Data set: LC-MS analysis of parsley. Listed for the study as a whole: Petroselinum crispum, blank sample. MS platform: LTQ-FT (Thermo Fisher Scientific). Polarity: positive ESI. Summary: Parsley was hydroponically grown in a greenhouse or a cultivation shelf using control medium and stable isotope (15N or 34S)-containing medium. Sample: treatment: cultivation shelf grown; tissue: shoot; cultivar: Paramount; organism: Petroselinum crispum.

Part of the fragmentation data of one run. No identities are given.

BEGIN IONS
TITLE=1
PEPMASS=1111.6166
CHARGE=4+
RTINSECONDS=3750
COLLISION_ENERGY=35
543.9670 29
895.9043 14
1057.0840 20
1066.7256 30
1092.8684 81
1129.2976 100
END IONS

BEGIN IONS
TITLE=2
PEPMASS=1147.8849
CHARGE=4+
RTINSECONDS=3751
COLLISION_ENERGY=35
770.6633 16
827.2866 18
828.1393 8
876.4623 9
877.1113 26
905.3496 10
912.3597 8
926.3379 31
927.3014 9
961.6321 26
962.4921 37
1334.7345 68
1335.5995 100
1358.6151 6
1370.9586 62
1420.1262 52
1421.0270 18
1469.3412 17
1470.1923 25
1525.7839 9
1526.6030 16
1610.6761 7
END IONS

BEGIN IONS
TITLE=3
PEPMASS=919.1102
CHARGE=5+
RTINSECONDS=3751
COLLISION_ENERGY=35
622.3920 40
686.5215 100
743.1557 60
761.5044 62
770.7001 53
817.9306 82
819.8842 24
827.0901 78
856.6804 40
867.7673 53
876.7166 56
890.5498 61
938.3870 45
961.5626 97
962.6301 39
995.0781 47
1017.5215 26
1044.4380 58
1045.4375 39
1137.4468 59
1334.4491 95
1419.5361 29
END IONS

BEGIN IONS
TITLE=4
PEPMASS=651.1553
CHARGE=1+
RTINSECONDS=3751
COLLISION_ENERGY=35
271.0545 100
272.1127 15
433.0800 5
475.1902 4
519.1514 59
520.1647 16
565.1196 7
END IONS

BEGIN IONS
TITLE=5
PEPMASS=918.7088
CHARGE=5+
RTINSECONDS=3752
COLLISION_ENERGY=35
622.7156 48
686.4454 70
705.1028 29
743.2863 38
761.3359 40
762.1180 56
770.7499 43
817.8682 45
826.9506 29
867.6447 81
876.7601 54
890.2761 58
961.7571 73
994.7493 50
995.5536 26
1044.4635 62
1102.3901 25
1137.5469 59
1138.3767 37
1194.2836 38
1334.7284 100
1370.1893 55
END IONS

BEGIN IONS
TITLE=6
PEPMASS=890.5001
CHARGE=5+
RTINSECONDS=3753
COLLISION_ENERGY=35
592.0063 5
639.7253 5
648.3184 16
649.1458 7
696.3214 9
704.9199 30
705.6171 17
737.1700 8
793.6136 7
988.5709 5
989.3181 8
1013.1697 100
1045.5073 4
1050.4749 5
1051.1201 9
1088.4294 5
1364.5906 5
END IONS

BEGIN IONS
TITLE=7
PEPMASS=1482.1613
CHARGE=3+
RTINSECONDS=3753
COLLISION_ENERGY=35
1060.5439 7
1141.6736 7
1182.7668 12
1296.2850 60
1344.8055 87
1345.9539 9
1363.9064 14
1408.9023 75
1409.8611 12
1437.6736 8
1438.5045 8
1443.6707 100
1450.8705 9
1455.0817 13
1455.8695 18
1585.8978 26
1618.9528 10
1700.2096 7
1718.0460 44
1719.2867 11
1813.1350 11
1976.0944 7
END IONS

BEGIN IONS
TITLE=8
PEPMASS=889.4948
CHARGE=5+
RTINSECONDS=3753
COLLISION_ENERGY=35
401.3572 8
519.2311 7
521.2918 7
556.0006 8
592.0620 8
648.4609 8
664.1241 17
665.9194 7
690.9135 17
704.7899 38
706.8714 9
737.3682 10
770.9067 9
807.1558 14
811.4849 7
844.8532 10
870.2568 18
871.7552 15
1012.6296 100
1013.4968 10
1110.3787 9
1506.5089 7
END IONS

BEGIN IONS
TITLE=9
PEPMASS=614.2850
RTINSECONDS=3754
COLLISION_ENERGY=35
283.0777 19
439.4595 13
441.2957 34
442.4871 11
443.4508 9
459.4872 10
523.6035 14
539.0769 13
549.7756 19
558.7819 12
569.0133 20
569.6684 16
570.3583 17
577.9895 10
579.4512 9
581.5711 20
595.3058 100
596.4860 60
597.4531 16
598.7938 10
604.5857 31
605.3384 12
END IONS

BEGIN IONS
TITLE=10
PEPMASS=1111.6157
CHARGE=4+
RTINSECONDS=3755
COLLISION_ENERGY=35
592.0969 6
648.3004 8
649.1451 14
696.3408 7
705.1613 31
706.1417 11
1013.6515 29
1051.3425 6
1364.6882 14
1365.6138 10
1408.9080 7
1409.8390 7
1518.4910 9
1519.3655 100
1520.2142 93
1575.8246 6
END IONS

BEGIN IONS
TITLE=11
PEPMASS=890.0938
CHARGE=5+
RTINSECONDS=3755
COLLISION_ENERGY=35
591.9385 8
648.5491 19
673.0271 5
696.0555 4
705.0660 43
706.0659 4
737.0455 6
793.4669 9
988.9045 9
991.5083 6
1007.0742 5
1013.0630 100
1044.9877 5
1050.7229 24
1364.0868 7
END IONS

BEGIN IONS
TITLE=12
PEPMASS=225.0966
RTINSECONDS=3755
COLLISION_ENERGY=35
163.0297 8
165.0033 8
169.1353 5
179.1722 7
183.0136 9
183.8785 26
189.1114 19
197.1823 8
207.0347 100
209.0095 19
END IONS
